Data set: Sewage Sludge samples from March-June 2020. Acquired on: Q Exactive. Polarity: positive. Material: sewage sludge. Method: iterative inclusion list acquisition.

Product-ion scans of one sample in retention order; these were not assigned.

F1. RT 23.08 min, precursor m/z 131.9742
BEGIN PEAKS
> 62.930 35
> 72.090 8
> 86.097 56
> 90.904 100
> 97.010 13
> 99.004 23
> 100.025 18
> 108.914 14
> 117.058 62
> 118.035 8
> 121.966 37
> 122.019 50
> 126.924 17
END PEAKS

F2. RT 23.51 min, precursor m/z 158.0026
BEGIN PEAKS
> 56.916 3
> 57.071 19
> 97.008 30
> 98.029 5
> 102.092 75
> 106.992 14
> 125.002 100
END PEAKS

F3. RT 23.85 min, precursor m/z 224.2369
BEGIN PEAKS
> 93.070 23
> 121.065 10
> 132.958 6
> 155.975 20
> 165.054 18
> 177.956 12
> 200.972 16
> 210.235 6
> 224.237 100
END PEAKS

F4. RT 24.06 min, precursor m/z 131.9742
BEGIN PEAKS
> 62.930 32
> 86.097 60
> 90.904 100
> 97.009 12
> 99.003 22
> 100.024 13
> 108.914 21
> 118.035 10
> 121.966 31
> 122.020 40
> 126.924 19
END PEAKS

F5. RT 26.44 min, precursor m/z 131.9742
BEGIN PEAKS
> 62.930 34
> 86.097 64
> 88.005 16
> 90.904 100
> 97.010 29
> 98.008 28
> 99.004 22
> 100.025 17
> 106.015 9
> 108.915 12
> 118.035 14
> 121.966 36
> 122.019 41
> 126.924 15
END PEAKS

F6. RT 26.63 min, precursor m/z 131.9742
BEGIN PEAKS
> 62.930 30
> 86.097 60
> 88.005 15
> 90.904 100
> 97.009 14
> 98.008 6
> 99.004 19
> 100.025 20
> 108.914 15
> 118.035 12
> 121.966 36
> 122.019 44
> 126.924 10
END PEAKS

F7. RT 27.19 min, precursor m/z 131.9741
BEGIN PEAKS
> 62.930 35
> 86.097 58
> 88.005 17
> 89.002 17
> 90.904 100
> 97.010 43
> 98.008 16
> 99.004 16
> 100.024 17
> 108.914 13
> 118.035 13
> 121.966 40
> 122.019 44
> 126.924 16
END PEAKS

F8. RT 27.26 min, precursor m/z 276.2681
BEGIN PEAKS
> 50.915 5
> 58.066 24
> 59.036 5
> 91.055 73
> 91.060 9
> 92.012 9
> 143.011 6
> 158.855 6
> 164.049 6
> 184.206 30
> 206.214 6
> 276.268 100
END PEAKS

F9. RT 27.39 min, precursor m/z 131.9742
BEGIN PEAKS
> 62.930 44
> 86.097 69
> 90.904 100
> 90.948 8
> 97.009 10
> 98.007 15
> 99.004 14
> 100.025 23
> 108.914 11
> 118.035 12
> 121.966 44
> 122.019 46
> 126.925 12
END PEAKS

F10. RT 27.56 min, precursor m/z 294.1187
BEGIN PEAKS
> 57.071 12
> 58.066 8
> 71.086 10
> 92.011 6
> 125.071 7
> 135.988 73
> 136.973 12
> 163.983 16
> 181.993 100
> 199.090 6
END PEAKS

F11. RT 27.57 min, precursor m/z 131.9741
BEGIN PEAKS
> 62.930 44
> 86.097 59
> 88.005 11
> 90.904 100
> 92.010 7
> 97.010 18
> 98.008 17
> 99.004 16
> 100.025 16
> 108.914 13
> 118.035 11
> 121.966 42
> 122.019 30
> 126.925 14
END PEAKS

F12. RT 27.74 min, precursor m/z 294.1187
BEGIN PEAKS
> 57.071 10
> 71.086 12
> 123.992 4
> 135.988 96
> 136.972 12
> 162.015 5
> 163.983 21
> 170.211 6
> 181.994 100
END PEAKS

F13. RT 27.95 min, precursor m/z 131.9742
BEGIN PEAKS
> 62.930 33
> 86.097 56
> 88.005 12
> 90.904 100
> 97.010 16
> 98.008 8
> 99.004 14
> 100.025 17
> 108.914 15
> 115.964 7
> 118.035 14
> 121.966 42
> 122.019 24
> 126.924 11
END PEAKS

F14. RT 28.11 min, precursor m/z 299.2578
BEGIN PEAKS
> 57.071 4
> 71.086 3
> 72.081 4
> 85.102 2
> 95.086 3
> 211.205 2
> 268.263 100
> 282.278 13
END PEAKS

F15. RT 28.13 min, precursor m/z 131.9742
BEGIN PEAKS
> 62.930 18
> 86.097 40
> 88.005 14
> 89.002 7
> 90.904 100
> 97.010 29
> 98.008 16
> 99.004 6
> 100.024 12
> 108.914 16
> 118.035 10
> 121.966 30
> 122.019 20
> 126.925 15
END PEAKS

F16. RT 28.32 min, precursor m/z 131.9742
BEGIN PEAKS
> 62.930 32
> 86.097 39
> 88.005 9
> 90.904 100
> 92.013 9
> 97.009 14
> 98.008 11
> 99.004 10
> 100.025 11
> 108.914 13
> 118.035 9
> 121.966 28
> 122.019 25
> 126.925 17
END PEAKS

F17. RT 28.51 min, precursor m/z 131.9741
BEGIN PEAKS
> 62.930 27
> 86.097 37
> 88.005 11
> 90.904 100
> 97.010 15
> 98.008 6
> 99.004 8
> 100.025 14
> 108.914 15
> 118.035 10
> 121.966 29
> 122.019 21
> 126.925 16
END PEAKS

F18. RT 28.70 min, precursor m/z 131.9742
BEGIN PEAKS
> 62.930 20
> 72.938 4
> 86.097 31
> 88.005 7
> 90.904 100
> 97.010 22
> 98.008 12
> 100.025 13
> 106.015 5
> 108.914 19
> 118.035 5
> 121.966 28
> 122.019 17
> 126.924 17
END PEAKS

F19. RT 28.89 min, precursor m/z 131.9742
BEGIN PEAKS
> 62.930 23
> 86.097 33
> 90.904 100
> 92.011 6
> 97.010 19
> 98.007 10
> 99.004 7
> 100.025 7
> 106.015 6
> 108.914 18
> 118.035 8
> 121.966 26
> 122.019 13
> 126.924 18
END PEAKS

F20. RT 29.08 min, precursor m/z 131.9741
BEGIN PEAKS
> 62.930 51
> 86.097 56
> 88.005 16
> 90.904 100
> 97.010 28
> 98.008 7
> 99.004 8
> 100.024 12
> 108.914 14
> 115.964 8
> 118.035 14
> 121.966 56
> 122.019 24
> 126.924 17
END PEAKS

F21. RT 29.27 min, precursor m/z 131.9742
BEGIN PEAKS
> 62.930 30
> 86.097 39
> 88.005 12
> 89.003 4
> 90.904 100
> 97.010 13
> 98.008 8
> 99.004 13
> 100.025 15
> 108.914 16
> 118.035 8
> 121.966 39
> 122.019 19
> 126.925 16
END PEAKS

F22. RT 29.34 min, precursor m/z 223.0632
BEGIN PEAKS
> 93.069 13
> 96.981 14
> 167.210 15
> 223.063 100
END PEAKS

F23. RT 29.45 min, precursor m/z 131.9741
BEGIN PEAKS
> 62.930 29
> 72.938 5
> 86.097 39
> 88.005 7
> 89.003 7
> 90.904 100
> 97.010 13
> 98.008 13
> 100.025 12
> 108.914 16
> 118.035 8
> 121.966 30
> 122.019 18
> 126.924 22
END PEAKS

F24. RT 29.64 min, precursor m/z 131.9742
BEGIN PEAKS
> 62.930 17
> 86.097 23
> 88.005 9
> 89.002 7
> 90.904 100
> 97.010 16
> 98.008 9
> 100.025 5
> 108.914 18
> 115.964 5
> 118.035 5
> 121.966 21
> 122.019 6
> 126.924 15
END PEAKS

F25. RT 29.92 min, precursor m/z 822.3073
BEGIN PEAKS
> 89.060 89
> 92.010 6
> 133.086 45
> 170.217 5
> 177.112 10
> 391.035 100
> 409.049 7
> 435.061 21
> 474.654 6
> 479.086 14
> 523.113 5
> 680.913 5
> 805.279 22
> 822.305 27
END PEAKS

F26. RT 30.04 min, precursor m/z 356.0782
BEGIN PEAKS
> 126.044 2
> 139.051 6
> 161.065 5
> 163.027 2
> 174.072 7
> 179.034 100
> 180.037 74
> 197.044 42
> 198.047 33
> 207.054 4
> 258.083 2
> 299.091 10
> 300.094 45
> 356.078 34
END PEAKS

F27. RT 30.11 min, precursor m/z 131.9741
BEGIN PEAKS
> 62.930 30
> 86.097 28
> 88.005 11
> 89.002 6
> 90.904 100
> 97.010 18
> 98.008 6
> 100.025 12
> 106.015 4
> 108.914 19
> 118.035 8
> 121.966 27
> 122.019 13
> 126.924 20
END PEAKS

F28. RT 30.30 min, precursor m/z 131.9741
BEGIN PEAKS
> 62.930 22
> 86.097 22
> 88.005 15
> 89.003 4
> 90.904 100
> 97.010 14
> 98.008 8
> 100.025 7
> 106.015 4
> 108.914 13
> 118.035 5
> 121.966 31
> 122.019 10
> 126.924 23
END PEAKS

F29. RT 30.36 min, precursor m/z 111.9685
BEGIN PEAKS
> 51.004 4
> 58.966 4
> 70.943 54
> 82.064 5
> 88.005 5
> 88.953 55
> 89.002 54
> 97.010 12
> 98.008 100
> 106.963 26
> 107.013 19
> 111.968 8
END PEAKS

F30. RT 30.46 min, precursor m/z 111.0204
BEGIN PEAKS
> 55.055 3
> 69.071 5
> 69.934 3
> 78.995 9
> 78.999 3
> 87.005 10
> 88.005 63
> 97.010 100
> 106.015 16
> 111.021 13
END PEAKS

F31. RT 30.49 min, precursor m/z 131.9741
BEGIN PEAKS
> 62.930 24
> 86.097 19
> 88.005 9
> 89.003 5
> 90.904 100
> 97.010 17
> 98.008 8
> 99.004 5
> 100.025 7
> 108.914 16
> 118.035 6
> 121.966 26
> 122.019 6
> 126.924 19
END PEAKS

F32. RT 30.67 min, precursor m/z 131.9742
BEGIN PEAKS
> 62.930 25
> 72.938 4
> 86.097 22
> 88.005 8
> 89.003 4
> 90.904 100
> 97.010 17
> 98.008 9
> 100.025 8
> 108.914 15
> 118.035 4
> 121.966 28
> 122.019 8
> 126.924 17
END PEAKS

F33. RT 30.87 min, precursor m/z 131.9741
BEGIN PEAKS
> 62.930 28
> 86.097 28
> 88.005 17
> 90.904 100
> 97.010 21
> 98.008 12
> 99.004 5
> 100.025 8
> 106.015 5
> 108.914 16
> 118.035 5
> 121.966 35
> 122.020 8
> 126.924 18
END PEAKS

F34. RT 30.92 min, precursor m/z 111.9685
BEGIN PEAKS
> 70.943 56
> 79.998 5
> 81.060 4
> 88.005 5
> 88.953 51
> 89.002 65
> 97.010 10
> 97.115 4
> 98.008 100
> 99.988 4
> 102.951 4
> 106.963 32
> 107.013 21
> 111.969 8
END PEAKS

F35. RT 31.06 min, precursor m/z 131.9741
BEGIN PEAKS
> 62.930 28
> 86.097 25
> 88.005 13
> 89.002 8
> 90.904 100
> 90.948 6
> 97.010 20
> 98.007 8
> 100.025 9
> 108.914 15
> 115.964 5
> 121.966 33
> 122.019 6
> 126.924 19
END PEAKS

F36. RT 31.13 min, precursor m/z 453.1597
BEGIN PEAKS
> 116.964 6
> 170.211 8
> 179.000 20
> 205.014 7
> 303.162 11
> 314.858 7
> 329.179 8
> 347.187 15
> 373.203 100
> 453.159 10
END PEAKS

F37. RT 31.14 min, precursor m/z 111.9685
BEGIN PEAKS
> 59.931 5
> 70.943 57
> 72.046 3
> 88.004 8
> 88.953 48
> 89.002 57
> 95.061 3
> 97.010 13
> 98.008 100
> 106.963 28
> 107.013 11
> 111.969 9
END PEAKS

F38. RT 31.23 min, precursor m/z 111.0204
BEGIN PEAKS
> 57.936 2
> 69.071 3
> 69.934 2
> 78.995 8
> 78.999 2
> 87.004 5
> 88.005 54
> 96.010 3
> 97.010 100
> 106.015 16
> 111.021 9
END PEAKS

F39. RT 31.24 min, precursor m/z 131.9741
BEGIN PEAKS
> 62.930 31
> 86.097 24
> 88.005 12
> 89.003 5
> 90.904 100
> 90.948 5
> 97.010 19
> 98.008 10
> 100.025 8
> 108.914 14
> 118.035 8
> 121.966 30
> 122.019 6
> 126.924 18
END PEAKS

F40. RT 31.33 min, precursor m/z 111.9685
BEGIN PEAKS
> 64.948 3
> 70.943 60
> 80.074 4
> 88.005 6
> 88.953 56
> 89.002 60
> 97.010 7
> 98.008 100
> 106.963 29
> 107.013 16
> 111.969 9
END PEAKS

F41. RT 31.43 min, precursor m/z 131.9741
BEGIN PEAKS
> 62.930 24
> 86.097 25
> 88.005 9
> 89.003 6
> 90.904 100
> 97.010 21
> 98.008 10
> 100.025 9
> 108.914 16
> 115.964 6
> 118.035 6
> 121.966 35
> 122.019 6
> 126.925 16
END PEAKS

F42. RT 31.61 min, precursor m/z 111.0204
BEGIN PEAKS
> 55.055 2
> 69.071 3
> 78.995 5
> 87.005 8
> 88.005 65
> 96.010 3
> 97.010 100
> 106.015 19
> 111.021 6
END PEAKS

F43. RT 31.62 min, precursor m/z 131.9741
BEGIN PEAKS
> 62.930 39
> 72.938 7
> 86.097 32
> 88.005 14
> 89.002 9
> 90.904 100
> 90.948 7
> 97.010 38
> 98.008 17
> 100.025 12
> 108.914 19
> 121.966 43
> 122.019 7
> 126.925 13
END PEAKS

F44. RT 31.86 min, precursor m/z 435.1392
BEGIN PEAKS
> 91.055 7
> 92.012 6
> 183.219 6
> 379.087 6
> 389.108 18
> 407.117 56
> 412.124 100
> 430.133 45
END PEAKS

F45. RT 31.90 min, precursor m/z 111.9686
BEGIN PEAKS
> 69.037 2
> 70.943 38
> 88.005 4
> 88.953 39
> 89.002 55
> 97.010 7
> 98.008 100
> 104.133 2
> 106.015 4
> 106.963 19
> 107.013 14
> 111.969 9
END PEAKS

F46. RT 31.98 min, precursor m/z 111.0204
BEGIN PEAKS
> 69.071 4
> 69.934 2
> 78.995 5
> 78.999 2
> 87.004 7
> 88.005 55
> 96.010 3
> 97.010 100
> 106.015 16
> 111.021 7
END PEAKS

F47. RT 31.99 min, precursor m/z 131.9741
BEGIN PEAKS
> 62.930 37
> 72.938 6
> 86.097 30
> 88.005 19
> 89.002 12
> 90.904 100
> 97.010 28
> 98.008 14
> 100.025 10
> 108.914 13
> 118.035 9
> 121.966 33
> 122.019 6
> 126.924 22
END PEAKS

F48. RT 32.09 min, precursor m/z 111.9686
BEGIN PEAKS
> 70.942 47
> 71.941 3
> 84.056 3
> 88.953 44
> 89.002 54
> 97.010 7
> 98.008 100
> 106.963 22
> 107.013 17
> 111.969 6
END PEAKS

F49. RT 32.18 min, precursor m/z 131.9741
BEGIN PEAKS
> 62.930 30
> 86.097 25
> 88.005 19
> 89.003 8
> 90.904 100
> 97.010 36
> 98.008 18
> 100.025 9
> 106.015 5
> 108.914 20
> 115.964 8
> 121.966 30
> 122.020 7
> 126.924 17
END PEAKS

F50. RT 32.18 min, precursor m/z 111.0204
BEGIN PEAKS
> 69.071 2
> 78.995 5
> 87.005 7
> 88.005 50
> 97.010 100
> 106.015 17
> 111.021 7
END PEAKS

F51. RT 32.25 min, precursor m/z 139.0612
BEGIN PEAKS
> 57.936 26
> 69.045 61
> 69.071 3
> 93.070 3
> 98.962 4
> 111.067 9
> 112.051 4
> 113.964 3
> 115.964 26
> 116.972 100
> 121.040 3
> 121.050 4
> 133.974 3
> 139.061 80
END PEAKS

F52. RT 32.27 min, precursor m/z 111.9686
BEGIN PEAKS
> 59.931 3
> 70.943 43
> 88.005 4
> 88.953 37
> 89.002 57
> 97.010 12
> 98.008 100
> 106.015 3
> 106.963 21
> 107.002 3
> 107.013 12
> 111.969 5
END PEAKS

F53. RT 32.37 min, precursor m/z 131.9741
BEGIN PEAKS
> 62.930 39
> 72.938 5
> 86.097 26
> 88.005 16
> 89.003 7
> 90.904 100
> 97.010 27
> 98.007 13
> 100.025 8
> 108.914 18
> 113.964 5
> 121.966 39
> 126.924 18
> 131.974 5
END PEAKS

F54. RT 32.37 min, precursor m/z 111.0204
BEGIN PEAKS
> 55.055 2
> 69.071 3
> 78.995 5
> 87.005 6
> 88.005 62
> 97.010 100
> 106.015 13
> 111.021 5
END PEAKS

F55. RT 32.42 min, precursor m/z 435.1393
BEGIN PEAKS
> 57.071 7
> 91.055 11
> 92.012 7
> 105.071 9
> 148.183 6
> 170.131 7
> 304.058 8
> 367.068 16
> 369.081 35
> 389.107 31
> 394.116 10
> 407.118 100
> 412.124 81
> 430.134 38
END PEAKS

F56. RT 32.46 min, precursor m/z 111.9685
BEGIN PEAKS
> 63.087 2
> 70.943 41
> 88.005 8
> 88.953 39
> 89.002 52
> 97.010 8
> 98.008 100
> 106.963 23
> 107.002 3
> 107.013 16
> 111.969 10
END PEAKS

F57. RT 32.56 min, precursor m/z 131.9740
BEGIN PEAKS
> 62.930 33
> 72.938 5
> 86.097 26
> 88.005 19
> 90.904 100
> 97.010 25
> 98.007 14
> 100.025 8
> 108.914 19
> 118.035 5
> 121.966 34
> 122.019 6
> 126.924 20
> 131.974 5
END PEAKS

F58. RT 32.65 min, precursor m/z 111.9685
BEGIN PEAKS
> 70.943 42
> 79.997 4
> 88.005 4
> 88.953 44
> 89.002 56
> 92.014 3
> 97.010 8
> 98.008 100
> 106.015 4
> 106.963 19
> 107.013 21
> 111.968 6
END PEAKS

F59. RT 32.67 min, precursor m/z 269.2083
BEGIN PEAKS
> 57.071 7
> 92.014 9
> 95.086 9
> 136.990 8
> 206.232 8
> 206.254 9
> 237.909 8
> 251.201 12
> 269.209 100
END PEAKS

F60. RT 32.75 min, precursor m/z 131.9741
BEGIN PEAKS
> 62.930 35
> 72.938 5
> 86.097 21
> 88.005 24
> 89.002 11
> 90.904 100
> 97.010 32
> 98.008 17
> 100.025 5
> 108.914 16
> 115.964 6
> 117.960 5
> 121.966 39
> 126.924 17
END PEAKS

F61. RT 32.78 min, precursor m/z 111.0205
BEGIN PEAKS
> 69.071 3
> 78.995 3
> 79.000 2
> 87.005 7
> 88.005 56
> 96.010 3
> 97.010 100
> 106.015 18
> 111.021 5
END PEAKS

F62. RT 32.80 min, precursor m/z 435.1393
BEGIN PEAKS
> 92.014 8
> 105.070 10
> 170.142 9
> 195.010 8
> 267.083 13
> 269.099 9
> 353.092 8
> 367.066 10
> 369.081 29
> 379.085 9
> 389.107 26
> 407.118 100
> 412.123 68
> 430.133 29
END PEAKS

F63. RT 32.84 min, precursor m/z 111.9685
BEGIN PEAKS
> 70.943 42
> 88.005 5
> 88.953 37
> 89.002 54
> 97.010 9
> 98.008 100
> 106.963 25
> 107.013 13
> 111.969 7
END PEAKS

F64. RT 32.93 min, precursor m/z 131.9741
BEGIN PEAKS
> 62.930 32
> 86.097 24
> 88.005 22
> 89.003 7
> 90.904 100
> 97.010 35
> 98.008 20
> 100.025 8
> 106.015 9
> 108.914 18
> 115.964 8
> 118.035 6
> 121.966 38
> 126.925 19
END PEAKS

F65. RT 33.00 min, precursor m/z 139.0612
BEGIN PEAKS
> 57.936 25
> 69.046 61
> 72.938 3
> 98.962 4
> 111.067 9
> 112.051 3
> 113.964 4
> 115.964 31
> 116.972 100
> 121.040 4
> 121.051 4
> 131.974 3
> 133.975 2
> 139.061 73
END PEAKS

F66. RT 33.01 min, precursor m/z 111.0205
BEGIN PEAKS
> 69.071 3
> 78.995 3
> 87.005 6
> 88.005 56
> 96.010 3
> 97.010 100
> 106.015 17
> 111.021 5
END PEAKS

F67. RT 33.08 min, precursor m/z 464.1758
BEGIN PEAKS
> 57.071 6
> 134.975 9
> 179.000 6
> 249.093 7
> 271.135 8
> 317.176 14
> 343.190 27
> 361.203 100
> 402.206 8
> 405.486 6
> 423.148 22
> 431.219 6
> 436.804 6
> 441.158 7
END PEAKS

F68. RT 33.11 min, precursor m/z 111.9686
BEGIN PEAKS
> 70.943 41
> 88.005 6
> 88.953 32
> 89.002 64
> 97.010 9
> 98.008 100
> 106.963 20
> 107.013 16
> 111.969 6
END PEAKS

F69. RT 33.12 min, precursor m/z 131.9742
BEGIN PEAKS
> 62.930 44
> 86.097 31
> 88.005 22
> 89.002 12
> 90.904 100
> 97.010 49
> 98.008 16
> 100.025 12
> 108.914 17
> 115.964 9
> 118.035 7
> 121.966 55
> 122.019 7
> 126.924 23
END PEAKS

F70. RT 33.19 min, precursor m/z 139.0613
BEGIN PEAKS
> 57.936 20
> 69.045 54
> 72.938 2
> 98.962 4
> 111.067 8
> 112.051 3
> 115.964 27
> 116.972 100
> 121.051 3
> 131.974 2
> 139.061 63
END PEAKS

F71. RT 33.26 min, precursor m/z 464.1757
BEGIN PEAKS
> 50.073 5
> 53.071 6
> 69.014 6
> 126.162 7
> 170.147 10
> 170.211 8
> 173.997 9
> 178.999 11
> 293.901 7
> 317.176 16
> 343.192 20
> 361.203 100
> 423.149 29
> 441.161 15
END PEAKS

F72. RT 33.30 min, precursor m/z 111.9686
BEGIN PEAKS
> 59.931 4
> 70.943 42
> 79.997 3
> 88.005 8
> 88.953 40
> 89.002 69
> 97.010 12
> 98.008 100
> 106.963 21
> 107.013 24
> 111.969 4
END PEAKS

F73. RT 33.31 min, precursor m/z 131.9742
BEGIN PEAKS
> 62.930 35
> 86.097 23
> 88.005 20
> 89.003 16
> 90.904 100
> 90.948 5
> 97.010 38
> 98.008 22
> 100.025 8
> 108.914 12
> 115.964 7
> 118.035 6
> 121.966 40
> 126.924 19
END PEAKS

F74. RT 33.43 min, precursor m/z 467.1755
BEGIN PEAKS
> 72.938 5
> 116.964 7
> 134.973 6
> 160.008 5
> 170.212 6
> 179.000 17
> 205.015 10
> 281.099 5
> 317.176 12
> 343.193 5
> 361.203 16
> 387.219 100
> 436.295 5
> 467.173 14
END PEAKS

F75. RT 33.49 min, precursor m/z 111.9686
BEGIN PEAKS
> 69.071 2
> 70.943 38
> 79.997 2
> 88.005 6
> 88.953 35
> 89.002 55
> 97.010 9
> 98.008 100
> 106.963 19
> 107.013 17
> 111.969 5
END PEAKS

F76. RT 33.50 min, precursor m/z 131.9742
BEGIN PEAKS
> 62.930 46
> 72.938 8
> 86.097 41
> 88.005 38
> 89.003 11
> 90.904 100
> 97.010 52
> 98.008 18
> 100.025 12
> 108.914 16
> 113.964 7
> 115.964 9
> 121.966 46
> 126.924 16
END PEAKS

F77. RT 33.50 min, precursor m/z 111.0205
BEGIN PEAKS
> 55.055 4
> 69.071 14
> 78.995 3
> 79.000 2
> 87.004 5
> 88.005 58
> 97.010 100
> 106.015 14
> 111.021 5
END PEAKS

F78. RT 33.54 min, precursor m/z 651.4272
BEGIN PEAKS
> 65.080 4
> 89.060 6
> 113.887 4
> 120.930 5
> 255.068 6
> 309.321 5
> 331.135 6
> 333.152 20
> 335.166 100
> 344.409 6
> 351.164 5
> 353.176 81
> 401.907 6
> 476.110 5
END PEAKS

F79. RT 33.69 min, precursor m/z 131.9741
BEGIN PEAKS
> 62.930 36
> 72.938 7
> 86.097 30
> 88.005 23
> 89.002 17
> 90.904 100
> 97.010 42
> 98.007 25
> 106.015 7
> 107.013 7
> 108.914 16
> 115.964 11
> 121.966 40
> 126.924 21
END PEAKS

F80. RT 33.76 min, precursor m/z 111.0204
BEGIN PEAKS
> 55.055 10
> 57.936 2
> 69.071 29
> 78.995 3
> 79.000 3
> 87.005 8
> 88.005 65
> 97.010 100
> 106.015 16
> 111.021 7
END PEAKS

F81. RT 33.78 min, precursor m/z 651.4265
BEGIN PEAKS
> 76.028 2
> 89.060 3
> 170.152 3
> 200.012 2
> 247.939 3
> 255.768 3
> 259.063 3
> 331.135 6
> 333.151 11
> 335.166 79
> 335.207 4
> 353.177 100
> 357.174 3
> 401.810 2
END PEAKS

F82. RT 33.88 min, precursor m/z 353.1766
BEGIN PEAKS
> 72.081 4
> 92.012 5
> 165.036 3
> 170.210 3
> 233.080 44
> 241.052 6
> 259.063 4
> 269.082 3
> 283.114 4
> 331.135 11
> 333.150 25
> 335.166 100
> 351.159 5
> 353.176 74
END PEAKS

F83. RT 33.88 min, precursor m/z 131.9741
BEGIN PEAKS
> 62.930 50
> 86.097 42
> 88.005 37
> 89.002 13
> 90.904 100
> 97.010 50
> 98.008 30
> 100.025 12
> 106.015 9
> 108.914 14
> 115.964 10
> 118.035 9
> 121.966 65
> 126.924 19
END PEAKS

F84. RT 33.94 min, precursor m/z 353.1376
BEGIN PEAKS
> 109.065 4
> 170.212 4
> 196.929 5
> 214.940 34
> 233.080 100
> 233.104 5
> 240.956 18
> 250.188 3
> 281.098 4
> 297.019 13
> 331.135 6
> 333.150 13
> 335.166 43
> 353.141 25
END PEAKS

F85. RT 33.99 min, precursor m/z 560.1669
BEGIN PEAKS
> 89.060 23
> 133.086 13
> 163.028 14
> 176.000 6
> 207.054 18
> 218.100 9
> 251.079 7
> 277.096 12
> 489.179 8
> 491.029 15
> 509.869 7
> 525.287 14
> 538.155 10
> 560.167 100
END PEAKS

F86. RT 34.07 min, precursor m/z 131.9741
BEGIN PEAKS
> 62.930 37
> 86.097 30
> 88.005 26
> 89.003 18
> 90.904 100
> 97.010 53
> 98.008 29
> 100.025 7
> 106.015 8
> 108.914 13
> 115.964 10
> 118.035 7
> 121.966 49
> 126.924 18
END PEAKS

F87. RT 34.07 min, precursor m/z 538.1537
BEGIN PEAKS
> 92.010 11
> 160.058 6
> 161.064 10
> 163.027 15
> 170.143 7
> 207.054 20
> 233.070 15
> 251.079 23
> 257.049 8
> 277.095 10
> 364.226 8
> 367.955 9
> 516.139 12
> 538.154 100
END PEAKS

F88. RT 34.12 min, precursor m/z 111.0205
BEGIN PEAKS
> 69.071 5
> 78.995 3
> 87.004 6
> 88.005 56
> 96.010 2
> 97.010 100
> 106.015 13
> 111.021 4
END PEAKS

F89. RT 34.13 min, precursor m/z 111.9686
BEGIN PEAKS
> 59.931 2
> 70.943 38
> 88.005 6
> 88.953 31
> 89.002 53
> 97.010 8
> 98.008 100
> 106.963 17
> 107.013 17
> 111.969 6
END PEAKS

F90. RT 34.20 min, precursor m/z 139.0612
BEGIN PEAKS
> 57.936 23
> 69.045 60
> 72.938 2
> 93.070 2
> 98.962 4
> 111.067 8
> 112.050 3
> 113.964 3
> 115.964 30
> 116.972 100
> 121.051 3
> 131.974 3
> 133.975 3
> 139.061 71
END PEAKS

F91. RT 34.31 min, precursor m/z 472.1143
BEGIN PEAKS
> 119.002 4
> 151.884 4
> 161.065 10
> 163.028 10
> 174.124 4
> 196.084 5
> 207.054 10
> 233.069 7
> 236.149 5
> 240.845 4
> 251.079 7
> 277.095 7
> 450.099 7
> 472.114 100
END PEAKS
